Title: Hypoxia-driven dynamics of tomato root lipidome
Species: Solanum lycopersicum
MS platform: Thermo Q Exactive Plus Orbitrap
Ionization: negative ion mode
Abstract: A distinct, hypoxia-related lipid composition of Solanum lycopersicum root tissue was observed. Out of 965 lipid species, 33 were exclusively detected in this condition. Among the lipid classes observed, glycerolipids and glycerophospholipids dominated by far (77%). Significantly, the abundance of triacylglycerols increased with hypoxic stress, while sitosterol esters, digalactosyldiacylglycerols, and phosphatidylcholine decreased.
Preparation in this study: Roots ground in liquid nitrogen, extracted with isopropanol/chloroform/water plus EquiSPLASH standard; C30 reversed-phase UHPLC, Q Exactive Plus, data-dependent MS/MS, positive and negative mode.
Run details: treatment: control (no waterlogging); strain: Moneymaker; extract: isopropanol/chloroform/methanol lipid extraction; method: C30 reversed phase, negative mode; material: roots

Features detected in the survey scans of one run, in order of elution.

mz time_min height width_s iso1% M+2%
407.169 23.95 9.9e4 27 - -
338.858 23.95 9.8e4 23 - -
101.940 23.95 8.5e4 27 - -
159.982 23.95 6.6e4 30 - -
160.934 23.95 6.0e4 26 - -
142.928 23.97 5.0e5 27 - -
100.925 23.97 4.9e5 16 8 29
219.878 23.97 2.8e5 26 - -
199.850 23.97 1.8e5 23 - -
118.935 23.97 1.7e5 27 - -
157.900 23.97 1.6e5 27 - -
156.894 23.97 1.4e5 29 - -
188.887 23.97 1.3e5 26 - -
256.906 23.97 1.2e5 23 - -
201.858 23.97 1.2e5 24 - -
160.990 23.97 1.1e5 29 - -
127.039 23.97 9.4e4 21 - -
294.950 23.97 8.2e4 27 - -
280.898 23.97 7.2e4 24 - -
527.467 23.97 5.4e4 26 - -
114.933 24.00 6.2e5 23 - -
200.858 24.00 5.9e5 24 - -
189.920 24.00 3.3e5 32 - -
213.910 24.00 2.9e5 26 - -
113.023 24.00 2.8e5 16 - -
437.206 24.00 2.2e5 27 - -
336.856 24.00 2.1e5 24 - -
218.878 24.00 1.5e5 27 - -
333.856 24.00 1.4e5 24 - -
115.960 24.00 1.3e5 18 - -
237.080 24.00 1.0e5 59 - -
159.041 24.00 9.8e4 13 - -
115.916 24.00 8.8e4 11 - -
116.968 24.00 8.3e4 18 - -
161.893 24.00 8.2e4 30 - -
158.892 24.00 8.1e4 19 - -
307.904 24.00 7.7e4 24 - -
206.883 24.00 6.8e4 29 - -
288.865 24.00 6.8e4 19 - -
260.899 24.00 6.2e4 24 - -
144.980 24.00 6.1e4 23 - -
274.896 24.00 6.0e4 21 - -
115.925 24.00 5.8e4 19 - -
226.963 24.00 5.7e4 21 - -
101.932 24.03 6.1e5 29 - -
130.928 24.03 3.1e5 29 - -
134.921 24.03 2.0e5 21 - -
210.916 24.03 1.6e5 26 - -
334.855 24.03 1.5e5 24 - -
221.878 24.03 1.5e5 27 - -
303.899 24.03 1.2e5 23 - -
212.849 24.03 9.3e4 24 - -
583.137 24.03 7.9e4 24 48 -
677.552 24.03 6.8e4 6 - -
196.878 24.03 5.7e4 26 - -
112.980 24.05 2.4e5 24 - -
248.960 24.05 1.8e5 23 - -
128.927 24.05 1.6e5 24 - -
115.923 24.05 1.4e5 16 - -
158.981 24.05 1.3e5 31 - -
115.915 24.05 1.2e5 19 - -
335.856 24.05 1.1e5 24 - -
214.909 24.05 9.9e4 24 - -
164.895 24.05 9.3e4 26 - -
290.866 24.05 9.1e4 26 - -
186.887 24.05 8.4e4 27 - -
206.972 24.05 8.2e4 24 - -
198.864 24.05 6.7e4 23 - -
144.928 24.05 6.7e4 24 - -
210.848 24.05 5.5e4 26 - -
145.930 24.08 4.1e5 27 - -
160.917 24.08 3.4e5 27 - -
216.879 24.08 2.4e5 27 - -
551.199 24.08 2.0e5 27 - -
190.888 24.08 1.8e5 26 - -
330.857 24.08 1.3e5 24 - -
257.908 24.08 9.7e4 23 - -
135.894 24.08 8.8e4 24 - -
146.938 24.08 8.5e4 26 - -
319.873 24.08 8.4e4 14 - -
251.885 24.08 8.2e4 23 - -
116.887 24.08 8.0e4 23 - -
332.827 24.08 7.9e4 13 - -
144.977 24.08 7.2e4 21 - -
329.902 24.08 7.1e4 18 - -
206.850 24.08 6.9e4 21 - -
438.209 24.08 6.1e4 23 - -
322.798 24.08 5.8e4 18 - -
342.855 24.11 2.0e5 29 - -
224.880 24.11 1.7e5 27 - -
332.855 24.11 9.5e4 23 - -
144.959 24.11 9.2e4 31 - -
115.941 24.11 8.6e4 27 - -
116.932 24.11 7.6e4 14 - -
209.849 24.11 6.8e4 26 - -
170.832 24.11 6.5e4 26 - -
271.016 24.11 6.0e4 19 - -
144.928 24.11 5.7e4 14 - -
115.879 24.13 1.1e5 18 - -
868.634 24.13 1.0e5 10 44 -
189.888 24.13 7.1e4 27 - -
822.645 24.13 6.8e4 8 76 -
144.866 24.13 5.6e4 29 - -
111.007 24.13 5.6e4 98 - -
754.657 24.16 1.5e5 10 61 -
928.702 24.16 1.1e5 10 66 -
158.910 24.16 1.0e5 24 - -
979.676 24.19 6.3e4 10 - -
146.923 24.21 4.4e5 185 - -
871.667 24.24 6.2e5 9 54 20
710.631 24.24 1.2e5 9 54 -
983.732 24.27 1.2e5 8 57 17
845.652 24.29 4.1e5 8 54 16
127.039 24.30 8.0e4 7 - -
113.023 24.33 2.7e5 12 - -
193.038 24.33 1.1e5 243 - -
991.745 24.33 7.8e4 6 - -
193.931 24.33 7.0e4 37 - -
147.920 24.35 2.8e5 373 - -
726.662 24.38 2.4e5 6 42 -
118.932 24.38 9.4e4 28 - -
116.924 24.38 6.8e4 24 - -
158.892 24.38 6.5e4 9 - -
196.854 24.38 6.0e4 24 - -
112.977 24.38 5.8e4 18 - -
160.917 24.41 2.6e5 27 - -
852.648 24.41 1.5e5 8 66 -
259.901 24.41 1.4e5 24 - -
193.027 24.41 7.2e4 220 - -
794.649 24.41 5.4e4 6 - -
112.980 24.43 2.2e5 28 - -
158.968 24.43 1.0e5 16 - -
112.998 24.43 7.3e4 11 - -
256.906 24.43 6.7e4 24 - -
338.858 24.43 6.7e4 24 - -
194.878 24.43 5.8e4 24 - -
258.901 24.46 5.7e5 24 - -
643.488 24.46 5.6e5 13 50 -
200.858 24.46 3.0e5 26 - -
216.879 24.46 2.4e5 26 - -
136.890 24.46 2.1e5 24 - -
218.877 24.46 1.6e5 26 - -
210.916 24.46 1.2e5 24 - -
158.909 24.46 8.7e4 27 - -
115.924 24.46 8.6e4 8 - -
135.894 24.46 8.4e4 24 - -
127.039 24.46 8.2e4 11 - -
161.893 24.46 7.9e4 27 - -
111.007 24.46 5.8e4 14 - -
100.925 24.49 4.3e5 24 - -
219.878 24.49 2.8e5 26 - -
599.489 24.49 1.9e5 15 - -
916.701 24.49 1.7e5 8 61 -
221.878 24.49 1.7e5 26 - -
184.889 24.49 1.5e5 24 - -
160.892 24.49 1.5e5 27 - -
102.931 24.49 1.3e5 27 - -
334.855 24.49 1.2e5 24 - -
738.662 24.49 1.0e5 6 - -
115.879 24.49 9.5e4 26 - -
199.850 24.49 9.2e4 24 - -
303.899 24.49 9.1e4 23 - -
201.858 24.49 8.2e4 24 - -
335.856 24.49 7.7e4 24 - -
112.981 24.52 2.1e5 29 - -
333.856 24.52 1.1e5 24 - -
115.924 24.52 8.9e4 44 - -
209.849 24.52 8.3e4 24 - -
208.848 24.52 6.6e4 24 - -
196.878 24.52 5.7e4 27 - -
113.023 24.54 2.6e5 8 - -
212.849 24.54 1.3e5 23 - -
187.888 24.54 1.2e5 26 - -
214.909 24.54 6.7e4 24 - -
222.878 24.57 4.0e5 26 - -
643.179 24.57 2.6e5 29 - -
710.631 24.57 2.1e5 8 46 16
437.206 24.57 2.1e5 24 25 -
336.856 24.57 1.8e5 24 - -
188.887 24.57 1.3e5 26 - -
330.857 24.57 9.1e4 24 - -
711.475 24.57 8.5e4 15 - -
102.932 24.57 7.2e4 116 - -
206.850 24.57 7.1e4 23 - -
583.137 24.57 6.5e4 24 - -
597.189 24.60 2.5e5 28 - -
213.910 24.60 2.3e5 26 - -
159.893 24.60 1.5e5 24 - -
176.912 24.60 1.4e5 27 - -
192.890 24.60 8.0e4 27 - -
115.916 24.60 7.5e4 15 - -
112.991 24.60 7.1e4 20 - -
127.039 24.60 7.1e4 11 - -
214.851 24.60 5.9e4 23 - -
551.199 24.62 1.8e5 26 37 -
926.686 24.62 9.4e4 8 - -
210.848 24.62 8.9e4 24 - -
112.997 24.62 8.1e4 16 - -
119.923 24.62 7.4e4 24 - -
116.886 24.62 6.3e4 26 - -
